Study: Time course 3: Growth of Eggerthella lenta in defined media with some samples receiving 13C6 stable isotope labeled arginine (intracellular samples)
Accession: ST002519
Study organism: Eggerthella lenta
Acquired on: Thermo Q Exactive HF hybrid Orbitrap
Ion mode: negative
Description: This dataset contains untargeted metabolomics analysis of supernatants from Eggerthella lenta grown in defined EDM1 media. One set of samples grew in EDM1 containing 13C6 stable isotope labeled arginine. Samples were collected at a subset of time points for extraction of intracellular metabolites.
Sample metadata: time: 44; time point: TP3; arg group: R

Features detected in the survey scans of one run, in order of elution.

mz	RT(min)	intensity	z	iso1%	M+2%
130.0510	11.56	1.5e5	-	-	-
118.0510	11.58	1.1e5	-	-	-
91.0199	11.61	4.3e4	-	-	-
87.0088	11.62	4.8e4	-	-	-
130.0510	11.69	1.7e5	-	-	-
119.0542	11.69	3.3e4	-	-	-
116.9964	11.69	1.5e4	-	-	-
150.9829	11.69	1.4e4	-	-	-
212.0202	11.69	1.3e4	-	-	-
90.9883	11.70	4.0e4	-	-	-
258.9516	11.70	1.4e4	-	-	-
152.9786	11.72	4.1e4	-	-	-
154.9743	11.74	1.7e4	-	-	-
146.9980	11.74	1.6e4	-	-	-
117.0421	11.74	1.4e4	-	-	-
90.9872	11.78	4.1e4	-	-	-
91.0067	11.80	2.7e4	-	-	-
146.9686	11.81	1.8e4	-	-	-
